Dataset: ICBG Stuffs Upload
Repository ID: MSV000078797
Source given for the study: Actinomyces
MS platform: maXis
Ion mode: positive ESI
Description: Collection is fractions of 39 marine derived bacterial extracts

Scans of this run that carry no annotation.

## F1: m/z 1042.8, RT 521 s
{57.9, 20}, {67.4, 16}, {69.4, 16}, {84.1, 17}, {97.5, 17}, {142.9, 20}, {153.0, 17}, {159.0, 33}, {183.1, 18}, {227.0, 100}, {242.9, 17}, {266.7, 16}, {294.9, 28}, {362.9, 52}, {363.9, 23}, {366.9, 21}, {430.9, 61}, {437.2, 16}, {490.1, 22}, {498.9, 43}, {568.9, 17}, {573.2, 16}, {695.6, 21}, {703.8, 16}, {704.8, 17}, {739.3, 16}, {796.5, 16}, {840.5, 17}

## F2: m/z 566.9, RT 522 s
{57.4, 25}, {76.2, 24}, {91.0, 18}, {96.4, 18}, {101.3, 20}, {115.8, 16}, {159.0, 100}, {159.0, 17}, {160.0, 18}, {177.0, 16}, {186.0, 18}, {226.9, 97}, {227.3, 24}, {228.0, 20}, {229.0, 19}, {229.1, 18}, {230.9, 21}, {235.1, 20}, {249.1, 18}, {299.9, 17}, {315.9, 20}, {497.8, 18}, {515.4, 17}, {525.9, 21}, {532.4, 17}, {563.4, 19}, {565.4, 16}, {566.7, 16}

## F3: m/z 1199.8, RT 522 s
{72.7, 7}, {107.0, 7}, {159.0, 9}, {219.2, 12}, {227.0, 16}, {242.4, 8}, {269.1, 9}, {271.0, 8}, {280.0, 10}, {430.9, 11}, {517.9, 8}, {541.1, 9}, {563.2, 9}, {571.3, 10}, {612.4, 9}, {626.4, 11}, {762.8, 8}, {810.7, 7}, {922.6, 8}, {937.3, 10}, {955.7, 8}, {1068.0, 9}, {1115.3, 11}, {1119.1, 9}, {1184.7, 11}, {1193.0, 9}, {1199.8, 100}, {1200.0, 11}

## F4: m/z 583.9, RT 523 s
{45.2, 55}, {123.0, 68}, {159.0, 62}, {184.9, 49}, {198.0, 68}, {201.0, 51}, {226.9, 66}, {240.6, 49}, {242.9, 96}, {244.0, 61}, {259.0, 47}, {295.1, 52}, {304.1, 51}, {332.9, 47}, {357.1, 58}, {376.3, 64}, {385.7, 100}, {392.8, 51}, {415.1, 51}, {431.4, 82}, {446.3, 61}, {495.2, 51}, {512.8, 48}, {517.3, 48}, {525.4, 64}, {563.3, 70}, {583.6, 95}, {583.9, 61}

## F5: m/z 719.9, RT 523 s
{55.1, 43}, {97.1, 34}, {121.1, 39}, {134.0, 48}, {135.0, 36}, {136.1, 39}, {149.1, 37}, {159.0, 43}, {160.0, 32}, {189.0, 34}, {226.9, 100}, {242.9, 34}, {242.9, 32}, {243.9, 34}, {294.9, 32}, {310.9, 30}, {357.8, 31}, {370.9, 31}, {381.2, 32}, {398.9, 35}, {411.4, 35}, {434.9, 35}, {460.9, 30}, {492.8, 30}, {582.8, 33}, {590.8, 31}, {673.4, 38}, {685.4, 46}

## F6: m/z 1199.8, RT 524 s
{94.9, 8}, {140.1, 9}, {141.7, 7}, {149.1, 8}, {191.0, 8}, {191.1, 8}, {207.0, 7}, {219.2, 30}, {227.0, 14}, {243.0, 7}, {245.5, 8}, {282.1, 7}, {311.9, 7}, {362.9, 10}, {420.8, 8}, {448.9, 7}, {515.9, 8}, {521.4, 9}, {540.4, 8}, {608.8, 8}, {654.5, 7}, {754.2, 8}, {754.9, 8}, {807.8, 7}, {921.6, 12}, {995.7, 9}, {1134.9, 9}, {1199.8, 100}

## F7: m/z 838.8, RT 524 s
{45.8, 14}, {93.7, 11}, {103.8, 10}, {107.0, 10}, {107.3, 11}, {159.0, 35}, {168.1, 10}, {227.0, 100}, {228.0, 16}, {228.0, 13}, {229.0, 15}, {241.5, 11}, {277.1, 12}, {294.9, 19}, {296.9, 17}, {337.2, 12}, {362.9, 56}, {363.0, 18}, {375.2, 12}, {430.9, 15}, {431.2, 11}, {431.9, 24}, {499.9, 10}, {555.5, 11}, {566.9, 11}, {670.8, 12}, {721.8, 10}, {838.6, 11}

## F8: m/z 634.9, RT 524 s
{55.1, 13}, {58.4, 12}, {91.0, 18}, {91.1, 20}, {114.4, 11}, {117.1, 14}, {133.5, 13}, {133.6, 11}, {159.0, 71}, {163.2, 11}, {227.0, 100}, {228.0, 15}, {244.1, 20}, {269.8, 12}, {278.2, 12}, {279.1, 13}, {283.3, 11}, {284.3, 12}, {305.9, 13}, {309.3, 15}, {409.2, 14}, {447.3, 11}, {493.2, 11}, {514.8, 12}, {521.8, 13}, {552.8, 12}, {565.8, 14}, {633.2, 13}

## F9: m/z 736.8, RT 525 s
{65.6, 20}, {108.2, 21}, {159.0, 43}, {189.3, 21}, {227.0, 100}, {240.2, 17}, {284.9, 16}, {288.9, 17}, {298.9, 16}, {301.1, 16}, {305.2, 19}, {311.3, 17}, {362.9, 19}, {398.9, 17}, {532.9, 19}, {603.5, 17}, {658.9, 17}, {666.5, 19}, {667.5, 19}, {674.4, 19}, {711.8, 20}, {716.8, 19}, {733.5, 21}, {734.5, 17}, {736.5, 17}, {736.6, 16}, {736.9, 16}, {737.0, 21}

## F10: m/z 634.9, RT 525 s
{51.4, 12}, {53.6, 10}, {108.1, 11}, {123.0, 12}, {155.2, 17}, {159.0, 45}, {163.0, 10}, {172.1, 11}, {227.0, 100}, {228.0, 10}, {232.3, 13}, {264.1, 14}, {301.2, 14}, {302.2, 16}, {320.9, 13}, {321.9, 11}, {363.2, 11}, {387.2, 12}, {430.9, 14}, {433.4, 14}, {435.2, 13}, {461.2, 10}, {526.8, 12}, {568.5, 11}, {597.4, 10}, {598.7, 11}, {599.4, 15}, {610.7, 13}

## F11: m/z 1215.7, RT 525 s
{159.0, 16}, {226.9, 44}, {232.8, 16}, {269.0, 14}, {279.0, 14}, {369.2, 15}, {399.2, 16}, {434.9, 15}, {458.3, 16}, {471.2, 16}, {510.1, 16}, {525.3, 18}, {536.1, 14}, {602.2, 16}, {634.8, 16}, {638.5, 15}, {681.8, 18}, {759.5, 16}, {768.5, 14}, {778.8, 22}, {799.7, 16}, {825.0, 15}, {869.4, 15}, {896.8, 15}, {968.7, 14}, {989.1, 16}, {995.9, 15}, {1215.8, 100}

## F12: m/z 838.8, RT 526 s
{70.0, 9}, {91.0, 9}, {159.0, 15}, {161.0, 8}, {189.7, 9}, {201.0, 7}, {219.0, 9}, {227.0, 100}, {228.0, 14}, {233.1, 8}, {234.1, 8}, {244.1, 10}, {263.1, 9}, {275.0, 9}, {294.9, 8}, {362.9, 25}, {430.9, 22}, {431.0, 8}, {434.9, 18}, {450.9, 9}, {458.1, 7}, {499.0, 9}, {634.9, 8}, {768.8, 7}, {776.0, 8}, {822.8, 8}, {836.6, 7}, {836.6, 9}

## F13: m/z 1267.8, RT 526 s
{98.5, 17}, {159.0, 23}, {174.9, 16}, {226.9, 32}, {367.1, 17}, {371.2, 22}, {398.5, 18}, {399.2, 15}, {430.9, 16}, {451.2, 24}, {466.2, 17}, {474.9, 17}, {524.8, 18}, {602.9, 15}, {611.8, 15}, {637.9, 17}, {640.5, 15}, {640.9, 15}, {741.4, 17}, {796.8, 16}, {833.6, 17}, {841.7, 15}, {922.6, 15}, {939.7, 17}, {946.8, 17}, {1199.8, 100}, {1200.8, 40}, {1201.8, 28}

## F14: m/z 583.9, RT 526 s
{47.4, 47}, {97.0, 54}, {108.0, 58}, {159.0, 100}, {175.1, 61}, {226.9, 51}, {230.1, 66}, {243.9, 61}, {244.9, 50}, {245.1, 55}, {248.1, 49}, {267.3, 54}, {284.9, 59}, {351.2, 57}, {352.8, 65}, {369.4, 59}, {371.9, 70}, {512.9, 55}, {525.4, 57}, {534.3, 73}, {537.4, 49}, {537.4, 61}, {537.9, 73}, {554.4, 66}, {558.8, 53}, {581.3, 51}, {582.4, 50}, {583.9, 58}

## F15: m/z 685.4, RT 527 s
{166.0, 11}, {203.0, 10}, {227.0, 10}, {242.9, 10}, {243.3, 13}, {267.1, 11}, {291.2, 15}, {312.9, 11}, {320.9, 11}, {366.9, 10}, {378.2, 10}, {392.9, 12}, {420.9, 10}, {446.4, 10}, {468.8, 9}, {545.8, 14}, {565.4, 9}, {626.4, 10}, {646.8, 10}, {655.1, 13}, {664.1, 11}, {675.7, 9}, {683.4, 13}, {683.5, 24}, {683.6, 11}, {685.4, 100}, {685.5, 13}, {685.6, 10}

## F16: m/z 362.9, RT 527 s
{72.5, 55}, {91.0, 36}, {100.4, 29}, {159.0, 100}, {227.0, 64}, {227.0, 49}, {229.0, 48}, {361.3, 30}

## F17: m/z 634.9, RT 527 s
{91.0, 15}, {146.7, 15}, {158.8, 14}, {159.0, 77}, {160.0, 14}, {218.7, 15}, {227.0, 100}, {228.0, 14}, {236.2, 14}, {276.0, 13}, {283.3, 16}, {294.9, 14}, {362.9, 15}, {366.9, 14}, {371.2, 12}, {429.2, 14}, {444.5, 16}, {445.3, 18}, {446.8, 19}, {547.1, 13}, {598.4, 16}, {610.1, 16}, {610.1, 14}, {615.1, 15}, {621.6, 19}, {631.4, 15}, {631.6, 13}, {632.6, 15}

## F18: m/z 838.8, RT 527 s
{95.3, 15}, {107.0, 11}, {116.6, 10}, {158.7, 11}, {159.0, 61}, {173.1, 14}, {190.1, 10}, {227.0, 100}, {229.0, 11}, {234.1, 13}, {294.9, 15}, {343.1, 12}, {349.2, 11}, {362.9, 45}, {363.9, 11}, {371.2, 12}, {416.4, 12}, {423.2, 11}, {430.9, 25}, {433.3, 15}, {475.2, 10}, {585.6, 11}, {671.5, 12}, {756.8, 11}, {767.3, 10}, {802.1, 11}, {832.5, 11}, {838.6, 12}

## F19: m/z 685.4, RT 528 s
{96.4, 8}, {112.6, 8}, {159.0, 8}, {162.9, 7}, {227.0, 7}, {227.1, 7}, {278.3, 7}, {283.1, 7}, {296.2, 9}, {300.9, 8}, {319.2, 8}, {371.2, 7}, {396.8, 7}, {420.8, 7}, {456.9, 7}, {481.2, 8}, {520.2, 7}, {538.3, 7}, {573.7, 8}, {611.5, 8}, {648.4, 7}, {650.9, 9}, {655.9, 8}, {666.8, 7}, {667.7, 8}, {683.1, 8}, {683.6, 10}, {685.4, 100}

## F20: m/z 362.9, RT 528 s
{74.1, 62}, {91.0, 43}, {159.0, 48}, {179.1, 38}, {226.9, 100}, {350.1, 50}, {363.2, 42}

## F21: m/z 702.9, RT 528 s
{61.8, 10}, {68.5, 11}, {75.9, 11}, {91.0, 9}, {159.0, 61}, {162.9, 9}, {179.1, 9}, {202.7, 13}, {217.4, 10}, {226.8, 10}, {227.0, 100}, {237.1, 9}, {257.0, 9}, {277.1, 9}, {293.2, 11}, {362.9, 24}, {363.9, 10}, {388.9, 10}, {416.2, 10}, {437.2, 10}, {439.2, 9}, {633.5, 9}, {655.7, 9}, {671.0, 9}, {699.6, 15}, {699.7, 9}, {700.0, 17}, {703.0, 9}

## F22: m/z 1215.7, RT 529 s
{61.1, 10}, {72.7, 11}, {181.3, 12}, {227.0, 28}, {259.1, 8}, {264.9, 10}, {272.9, 9}, {314.2, 9}, {360.9, 15}, {362.9, 19}, {430.9, 11}, {431.0, 9}, {436.1, 9}, {466.2, 8}, {542.8, 9}, {645.4, 9}, {677.8, 9}, {739.8, 8}, {789.8, 9}, {810.5, 9}, {851.8, 8}, {879.2, 10}, {1064.5, 9}, {1074.7, 8}, {1099.6, 8}, {1134.7, 8}, {1201.8, 8}, {1215.8, 100}

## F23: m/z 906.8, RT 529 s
{59.1, 22}, {142.2, 18}, {159.0, 53}, {186.1, 18}, {208.1, 17}, {216.9, 17}, {227.0, 100}, {229.0, 16}, {294.9, 27}, {299.5, 18}, {333.8, 18}, {348.7, 24}, {359.0, 16}, {362.9, 95}, {428.3, 16}, {430.9, 26}, {431.0, 23}, {498.9, 28}, {579.4, 23}, {635.5, 22}, {683.6, 19}, {697.0, 18}, {711.4, 16}, {835.3, 18}, {837.7, 18}, {874.2, 22}, {903.1, 18}, {906.6, 16}

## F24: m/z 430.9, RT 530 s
{91.0, 33}, {94.0, 10}, {94.5, 5}, {159.0, 100}, {160.0, 14}, {165.0, 24}, {184.9, 19}, {224.1, 17}, {226.2, 20}, {226.9, 34}, {227.0, 24}, {229.1, 24}, {235.1, 17}, {275.4, 5}, {276.9, 32}, {296.2, 28}, {311.3, 18}, {312.3, 24}, {375.3, 17}, {429.3, 17}, {429.3, 14}, {431.3, 18}

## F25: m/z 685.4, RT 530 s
{162.9, 12}, {164.9, 13}, {175.0, 11}, {227.0, 10}, {275.1, 12}, {310.9, 12}, {348.9, 10}, {433.3, 11}, {433.3, 11}, {434.4, 11}, {529.5, 12}, {578.5, 13}, {587.4, 11}, {625.8, 13}, {626.5, 14}, {640.5, 16}, {652.4, 11}, {652.5, 11}, {660.7, 13}, {666.0, 11}, {666.8, 11}, {682.5, 13}, {683.1, 11}, {683.4, 14}, {683.6, 14}, {683.7, 13}, {685.4, 100}, {685.6, 11}

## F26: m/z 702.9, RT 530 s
{91.0, 7}, {94.8, 9}, {103.0, 7}, {130.0, 7}, {143.0, 7}, {159.0, 18}, {190.9, 7}, {209.0, 11}, {215.6, 8}, {220.5, 7}, {227.0, 100}, {228.0, 10}, {245.1, 6}, {252.9, 7}, {296.1, 7}, {361.3, 9}, {394.1, 9}, {399.2, 7}, {514.5, 7}, {547.3, 8}, {627.2, 7}, {658.1, 7}, {664.9, 7}, {666.8, 7}, {683.5, 11}, {699.9, 8}, {700.6, 6}, {701.0, 7}

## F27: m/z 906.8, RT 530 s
{134.7, 9}, {146.0, 10}, {154.1, 9}, {159.0, 23}, {189.2, 12}, {200.1, 11}, {227.0, 100}, {228.0, 13}, {291.1, 9}, {294.9, 15}, {316.1, 10}, {361.2, 11}, {362.9, 25}, {385.1, 12}, {421.0, 10}, {430.6, 10}, {430.9, 15}, {431.0, 10}, {431.9, 16}, {437.2, 9}, {547.6, 12}, {728.8, 9}, {754.7, 11}, {843.5, 10}, {863.9, 12}, {873.6, 12}, {882.7, 9}, {899.9, 9}

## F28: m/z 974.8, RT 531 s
{159.0, 13}, {208.0, 11}, {227.0, 100}, {294.9, 14}, {297.1, 11}, {316.2, 11}, {347.0, 11}, {362.9, 37}, {371.2, 11}, {422.9, 11}, {430.9, 42}, {431.9, 11}, {434.9, 11}, {472.0, 11}, {485.2, 11}, {489.3, 13}, {490.9, 10}, {496.3, 11}, {496.9, 13}, {497.0, 17}, {498.9, 13}, {500.0, 14}, {505.4, 12}, {551.8, 11}, {603.4, 12}, {626.8, 10}, {770.8, 11}, {910.6, 12}

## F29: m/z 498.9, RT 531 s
{91.0, 12}, {140.1, 21}, {152.2, 25}, {153.6, 25}, {159.0, 100}, {162.9, 17}, {163.1, 14}, {166.1, 27}, {181.7, 19}, {184.9, 42}, {191.0, 26}, {195.1, 24}, {213.1, 16}, {227.0, 50}, {230.9, 43}, {258.2, 6}, {311.2, 14}, {345.2, 21}, {441.2, 13}, {441.4, 12}, {445.9, 5}, {496.3, 13}, {496.4, 26}, {496.6, 13}, {496.8, 20}, {497.3, 17}, {498.9, 8}

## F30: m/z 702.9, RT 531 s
{51.5, 13}, {57.3, 11}, {71.1, 10}, {100.3, 12}, {144.9, 12}, {157.0, 11}, {159.0, 64}, {162.9, 12}, {200.9, 13}, {217.8, 14}, {226.1, 12}, {226.8, 15}, {227.0, 100}, {228.0, 20}, {229.0, 11}, {277.4, 12}, {346.2, 13}, {361.2, 12}, {434.8, 13}, {470.3, 12}, {532.3, 11}, {619.3, 15}, {641.5, 11}, {655.5, 11}, {665.4, 15}, {700.0, 12}, {700.0, 13}, {703.1, 12}

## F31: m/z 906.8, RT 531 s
{70.9, 10}, {80.0, 11}, {91.0, 16}, {97.4, 10}, {127.6, 10}, {159.0, 18}, {177.7, 10}, {178.5, 11}, {227.0, 100}, {229.0, 11}, {266.0, 11}, {313.4, 12}, {362.9, 38}, {363.9, 10}, {367.9, 13}, {430.9, 32}, {432.9, 17}, {480.9, 11}, {497.3, 14}, {498.9, 12}, {635.5, 13}, {671.4, 12}, {685.4, 14}, {701.1, 10}, {703.4, 12}, {810.7, 11}, {822.6, 13}, {837.6, 12}

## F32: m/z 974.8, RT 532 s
{46.7, 12}, {159.0, 12}, {169.0, 12}, {184.1, 11}, {221.1, 12}, {227.0, 100}, {228.0, 11}, {280.7, 11}, {294.9, 22}, {295.1, 10}, {336.2, 11}, {362.9, 24}, {413.2, 10}, {429.1, 12}, {430.9, 44}, {498.9, 18}, {570.9, 11}, {588.8, 10}, {613.6, 11}, {666.8, 13}, {680.7, 10}, {684.5, 11}, {687.4, 11}, {694.8, 10}, {783.6, 11}, {789.2, 10}, {875.1, 11}, {881.8, 12}

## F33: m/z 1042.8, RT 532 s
{159.0, 34}, {193.1, 17}, {227.0, 100}, {227.0, 17}, {228.0, 19}, {268.2, 17}, {271.0, 19}, {289.9, 17}, {331.2, 17}, {362.9, 31}, {363.9, 28}, {364.9, 19}, {371.2, 18}, {378.3, 18}, {430.9, 76}, {459.2, 18}, {467.2, 16}, {498.9, 38}, {543.0, 20}, {549.4, 18}, {570.9, 20}, {627.7, 16}, {664.8, 18}, {686.6, 16}, {703.4, 17}, {720.8, 16}, {750.8, 16}, {795.7, 19}

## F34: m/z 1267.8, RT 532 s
{205.0, 13}, {211.2, 16}, {217.5, 21}, {219.2, 15}, {227.0, 25}, {243.0, 21}, {324.2, 15}, {362.9, 29}, {364.9, 14}, {511.9, 15}, {567.9, 14}, {619.7, 14}, {647.3, 16}, {685.5, 15}, {759.5, 21}, {785.8, 16}, {1046.1, 16}, {1057.6, 17}, {1167.7, 16}, {1190.4, 16}, {1197.9, 14}, {1199.5, 14}, {1199.8, 100}, {1200.8, 51}, {1201.8, 28}, {1202.3, 16}, {1202.8, 19}, {1202.8, 14}

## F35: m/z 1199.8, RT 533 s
{121.1, 3}, {159.0, 12}, {197.1, 3}, {219.2, 15}, {219.5, 3}, {220.2, 5}, {226.9, 5}, {227.0, 3}, {229.0, 3}, {243.9, 3}, {294.2, 3}, {332.2, 3}, {371.2, 3}, {381.1, 3}, {452.8, 3}, {671.7, 3}, {888.7, 3}, {899.6, 4}, {900.6, 4}, {921.6, 6}, {921.7, 4}, {922.6, 5}, {924.5, 3}, {1028.5, 3}, {1070.0, 3}, {1197.7, 4}, {1199.8, 100}, {1200.0, 4}

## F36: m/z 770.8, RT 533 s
{57.3, 17}, {91.0, 13}, {135.0, 15}, {137.1, 14}, {142.4, 14}, {159.0, 53}, {175.0, 15}, {195.1, 14}, {226.4, 17}, {227.0, 100}, {227.9, 12}, {230.9, 16}, {294.9, 13}, {308.2, 13}, {331.3, 15}, {362.9, 34}, {363.0, 13}, {365.0, 13}, {375.9, 13}, {449.2, 13}, {493.8, 15}, {498.9, 14}, {502.3, 14}, {513.4, 15}, {743.2, 15}, {768.7, 13}, {770.7, 15}, {771.2, 12}

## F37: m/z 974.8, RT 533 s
{49.5, 12}, {84.5, 18}, {99.4, 15}, {159.0, 15}, {176.7, 15}, {205.1, 14}, {227.0, 100}, {228.0, 19}, {241.7, 17}, {266.0, 15}, {295.9, 19}, {343.5, 16}, {362.9, 42}, {364.9, 14}, {366.9, 21}, {371.1, 15}, {417.4, 17}, {430.9, 50}, {434.9, 14}, {467.3, 13}, {491.7, 15}, {500.9, 14}, {566.9, 15}, {628.8, 14}, {655.5, 14}, {810.6, 14}, {838.9, 16}, {952.6, 14}

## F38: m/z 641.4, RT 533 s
{74.1, 19}, {91.4, 21}, {162.9, 18}, {198.1, 19}, {227.0, 18}, {283.0, 20}, {283.3, 24}, {284.3, 20}, {293.0, 20}, {299.1, 22}, {311.3, 24}, {314.2, 19}, {352.8, 22}, {369.1, 19}, {371.2, 48}, {371.3, 19}, {372.2, 24}, {442.4, 23}, {545.5, 19}, {556.8, 19}, {582.9, 21}, {597.0, 24}, {603.4, 19}, {639.4, 19}, {639.6, 18}, {639.7, 20}, {641.3, 21}, {641.4, 100}

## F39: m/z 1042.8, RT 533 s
{72.4, 13}, {80.4, 14}, {142.2, 12}, {203.6, 11}, {227.0, 100}, {228.0, 13}, {230.0, 16}, {257.0, 15}, {285.0, 11}, {287.0, 13}, {308.2, 11}, {362.9, 37}, {372.2, 12}, {430.9, 54}, {431.9, 14}, {456.8, 13}, {491.1, 11}, {498.9, 13}, {540.2, 12}, {566.9, 19}, {571.2, 12}, {588.6, 18}, {634.9, 20}, {636.8, 13}, {685.4, 16}, {773.0, 16}, {817.6, 11}, {920.8, 12}

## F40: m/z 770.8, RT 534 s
{53.5, 14}, {91.0, 17}, {97.3, 17}, {112.2, 14}, {125.8, 13}, {159.0, 97}, {165.1, 14}, {227.0, 100}, {229.5, 13}, {231.0, 19}, {251.1, 13}, {327.2, 14}, {352.8, 13}, {391.3, 14}, {430.9, 16}, {438.3, 16}, {481.3, 12}, {516.2, 16}, {569.4, 14}, {695.7, 15}, {700.6, 16}, {711.7, 14}, {736.5, 14}, {750.2, 15}, {767.5, 13}, {768.5, 21}, {768.8, 17}, {770.8, 17}

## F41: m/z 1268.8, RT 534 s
{159.0, 18}, {216.9, 21}, {227.0, 25}, {229.0, 16}, {243.9, 17}, {272.0, 17}, {362.9, 19}, {379.9, 16}, {400.3, 18}, {500.3, 19}, {509.2, 16}, {581.9, 17}, {611.0, 21}, {631.4, 17}, {786.8, 25}, {864.3, 16}, {899.6, 16}, {899.8, 17}, {922.6, 24}, {984.8, 16}, {1199.8, 100}, {1199.9, 28}, {1200.2, 16}, {1200.8, 85}, {1200.9, 17}, {1200.9, 17}, {1201.8, 20}, {1202.8, 17}

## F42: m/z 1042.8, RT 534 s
{57.5, 14}, {78.2, 17}, {109.6, 16}, {130.4, 14}, {159.0, 22}, {160.0, 12}, {161.0, 13}, {163.0, 14}, {227.0, 100}, {228.0, 14}, {239.1, 14}, {261.2, 15}, {271.0, 14}, {362.9, 45}, {367.1, 12}, {430.9, 50}, {440.2, 14}, {498.9, 25}, {547.4, 13}, {566.9, 24}, {686.4, 12}, {686.5, 14}, {702.9, 12}, {729.7, 12}, {738.2, 14}, {787.8, 13}, {811.7, 12}, {844.1, 13}

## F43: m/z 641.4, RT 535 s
{159.0, 38}, {215.1, 21}, {218.9, 20}, {227.0, 42}, {227.0, 26}, {229.5, 18}, {250.2, 22}, {256.2, 19}, {283.3, 34}, {309.2, 18}, {312.3, 21}, {312.9, 19}, {329.2, 19}, {334.9, 20}, {334.9, 20}, {359.2, 19}, {371.2, 45}, {388.9, 20}, {516.4, 19}, {529.3, 17}, {563.4, 17}, {602.9, 25}, {624.8, 19}, {628.4, 28}, {639.5, 18}, {639.5, 40}, {639.6, 20}, {641.4, 100}

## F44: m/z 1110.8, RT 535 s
{70.1, 22}, {159.9, 24}, {180.9, 30}, {223.1, 22}, {227.0, 100}, {265.1, 22}, {296.0, 25}, {314.2, 23}, {329.1, 22}, {334.8, 23}, {362.9, 26}, {371.2, 22}, {430.9, 83}, {432.9, 24}, {437.2, 20}, {445.2, 32}, {507.2, 31}, {566.9, 31}, {567.9, 24}, {575.1, 20}, {624.8, 22}, {709.1, 26}, {774.8, 22}, {813.8, 23}, {843.8, 22}, {845.8, 25}, {920.7, 27}, {1110.9, 21}

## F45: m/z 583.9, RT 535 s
{73.0, 66}, {75.0, 54}, {117.5, 56}, {119.0, 44}, {119.0, 52}, {139.1, 55}, {159.0, 100}, {224.9, 47}, {227.0, 62}, {243.9, 92}, {244.9, 54}, {255.2, 51}, {267.1, 51}, {315.0, 45}, {325.0, 72}, {365.1, 57}, {368.3, 48}, {371.5, 65}, {420.9, 42}, {518.3, 42}, {537.7, 52}, {538.9, 41}, {562.7, 70}, {580.4, 52}, {580.7, 45}, {583.5, 55}, {583.9, 48}, {583.9, 51}

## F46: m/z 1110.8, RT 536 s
{215.7, 23}, {216.9, 18}, {217.4, 21}, {227.0, 100}, {294.9, 45}, {297.0, 19}, {303.2, 27}, {350.8, 18}, {351.4, 18}, {352.2, 19}, {362.8, 25}, {362.9, 36}, {363.9, 19}, {399.2, 21}, {430.9, 64}, {432.9, 22}, {447.9, 19}, {456.0, 24}, {499.9, 23}, {500.8, 20}, {566.9, 19}, {604.2, 20}, {635.0, 18}, {642.2, 24}, {669.5, 17}, {801.3, 29}, {838.8, 19}, {839.8, 20}

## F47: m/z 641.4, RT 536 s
{59.2, 22}, {135.1, 18}, {159.0, 20}, {179.0, 18}, {191.2, 18}, {209.0, 15}, {226.9, 37}, {237.4, 15}, {252.9, 15}, {270.5, 18}, {283.3, 22}, {331.3, 18}, {351.2, 16}, {361.2, 18}, {369.2, 18}, {371.2, 58}, {372.2, 25}, {447.3, 16}, {463.3, 16}, {500.4, 20}, {540.7, 19}, {592.8, 16}, {597.6, 16}, {620.0, 25}, {638.1, 20}, {638.9, 19}, {639.6, 27}, {641.4, 100}

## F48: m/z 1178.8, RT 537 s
{46.3, 24}, {53.9, 25}, {66.7, 27}, {70.6, 27}, {142.7, 28}, {147.0, 24}, {159.0, 28}, {227.0, 100}, {287.0, 21}, {294.9, 36}, {298.9, 21}, {362.9, 71}, {363.0, 27}, {366.3, 22}, {376.9, 27}, {419.3, 24}, {430.9, 56}, {439.2, 23}, {465.5, 33}, {498.9, 34}, {513.4, 25}, {528.8, 23}, {566.9, 46}, {594.9, 25}, {702.9, 33}, {771.9, 23}, {1046.9, 22}, {1106.9, 25}

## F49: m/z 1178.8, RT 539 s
{72.7, 25}, {109.7, 27}, {159.0, 44}, {219.2, 28}, {227.0, 100}, {242.1, 27}, {281.0, 25}, {294.9, 23}, {359.4, 24}, {362.9, 67}, {363.9, 29}, {405.3, 26}, {409.1, 24}, {430.9, 59}, {431.9, 28}, {443.2, 27}, {445.2, 30}, {474.9, 24}, {498.9, 24}, {542.9, 24}, {628.9, 25}, {634.9, 29}, {680.7, 29}, {701.8, 33}, {702.9, 23}, {703.8, 27}, {883.7, 25}, {922.8, 25}

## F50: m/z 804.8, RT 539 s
{108.0, 20}, {122.8, 22}, {159.0, 73}, {190.9, 23}, {199.0, 19}, {227.0, 100}, {228.0, 19}, {240.9, 21}, {243.9, 21}, {250.9, 21}, {294.9, 33}, {340.2, 20}, {362.9, 38}, {399.9, 19}, {423.2, 24}, {437.2, 26}, {444.2, 25}, {490.5, 20}, {530.5, 21}, {579.9, 23}, {638.1, 20}, {761.5, 21}, {768.5, 22}, {780.8, 26}, {783.5, 23}, {791.0, 26}, {794.6, 22}, {802.5, 20}

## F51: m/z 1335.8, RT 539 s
{94.3, 35}, {159.0, 23}, {227.0, 65}, {227.0, 32}, {266.0, 25}, {282.0, 27}, {320.9, 29}, {362.9, 29}, {395.9, 30}, {430.9, 32}, {442.0, 22}, {443.2, 28}, {509.9, 29}, {533.9, 29}, {583.9, 25}, {631.4, 43}, {634.9, 21}, {670.6, 25}, {784.2, 24}, {959.7, 31}, {967.5, 24}, {974.4, 44}, {1174.6, 25}, {1183.7, 23}, {1193.2, 27}, {1199.8, 100}, {1200.3, 31}, {1200.8, 47}
